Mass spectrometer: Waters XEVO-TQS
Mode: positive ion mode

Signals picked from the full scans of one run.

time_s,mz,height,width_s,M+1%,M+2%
501,832.326,1.3e8,12,-,-
501,832.518,1.3e8,14,-,-
501,832.454,1.3e8,14,-,-
501,832.262,1.3e8,14,-,-
501,832.390,1.3e8,10,-,-
501,491.483,1.3e8,10,-,-
501,491.419,1.3e8,16,-,-
503,700.191,1.3e8,18,-,-
503,700.127,1.3e8,18,-,-
503,744.236,1.3e8,22,-,-
503,744.172,1.3e8,12,-,-
503,744.108,1.3e8,16,-,-
503,700.448,1.3e8,16,-,-
503,700.384,1.3e8,18,-,-
503,700.319,1.3e8,24,-,-
503,700.255,1.3e8,16,-,-
503,144.568,1.3e8,131,-,-
503,145.208,1.3e8,128,-,-
503,744.364,1.3e8,22,-,-
503,744.300,1.3e8,22,-,-
503,744.621,1.3e8,10,-,-
503,744.557,1.3e8,16,-,-
503,744.493,1.3e8,20,-,-
503,744.429,1.3e8,22,-,-
503,788.409,1.3e8,14,-,-
503,788.473,1.3e8,12,-,-
503,788.601,1.3e8,10,-,-
503,788.537,1.3e8,10,-,-
503,788.345,1.3e8,12,-,-
503,788.217,1.3e8,12,-,-
503,788.281,1.3e8,10,-,-
503,788.665,1.3e8,6,-,-
503,788.153,1.3e8,8,-,-
503,788.729,1.3e8,6,-,-
503,656.402,1.2e8,69,-,-
503,788.089,1.1e8,12,-,-
503,656.146,1.0e8,67,-,-
503,656.786,9.6e7,92,-,-
503,656.978,7.8e7,98,-,-
503,657.042,7.7e7,98,-,-
505,144.504,1.3e8,126,-,-
505,656.594,1.3e8,69,-,-
505,612.292,1.2e8,8,-,-
505,612.356,1.2e8,10,-,-
505,612.228,1.2e8,10,-,-
505,656.530,1.2e8,90,-,-
505,656.466,1.2e8,88,-,-
505,656.338,1.1e8,55,-,-
505,656.722,1.0e8,90,-,-
505,656.658,1.0e8,90,-,-
505,536.235,1.0e8,12,-,-
505,656.274,1.0e8,55,-,-
505,656.210,1.0e8,55,-,-
505,536.299,9.8e7,12,-,-
505,656.082,9.6e7,24,-,-
505,656.914,8.3e7,92,-,-
505,656.018,8.1e7,57,-,-
505,656.850,8.1e7,92,-,-
505,536.363,8.0e7,12,-,-
507,551.280,1.0e8,77,-,-
507,551.216,1.0e8,80,-,-
511,359.846,1.3e8,159,-,-
511,359.782,1.3e8,157,-,-
511,360.038,1.3e8,157,-,-
511,69.064,1.3e8,90,-,-
511,459.215,1.3e8,12,-,-
511,69.128,1.3e8,90,-,-
511,68.808,1.3e8,92,-,-
513,69.000,1.3e8,92,-,-
513,68.936,1.3e8,92,-,-
513,68.744,1.3e8,90,-,-
515,663.380,1.3e8,8,-,-
515,663.316,1.3e8,8,-,-
515,709.794,1.3e8,55,-,-
515,709.666,1.3e8,57,-,-
515,709.538,1.3e8,55,-,-
515,69.192,1.3e8,90,-,-
515,68.872,1.3e8,92,-,-
517,710.242,1.3e8,49,-,-
517,710.114,1.3e8,51,-,-
517,710.178,1.3e8,53,-,-
517,709.154,1.0e8,51,-,-
517,710.499,9.2e7,49,-,-
519,709.730,1.3e8,55,-,-
519,709.602,1.3e8,55,-,-
519,709.986,1.3e8,53,-,-
519,709.922,1.3e8,51,-,-
519,709.858,1.3e8,53,-,-
519,359.590,1.3e8,161,-,-
519,710.050,1.3e8,53,-,-
519,709.346,1.3e8,49,-,-
519,709.410,1.3e8,51,-,-
519,710.306,1.2e8,49,-,-
519,709.282,1.2e8,49,-,-
519,710.370,1.2e8,49,-,-
519,710.434,1.0e8,49,-,-
519,709.090,9.0e7,49,-,-
519,710.563,8.6e7,47,-,-
519,710.627,8.1e7,49,-,-
519,710.691,7.9e7,47,-,-
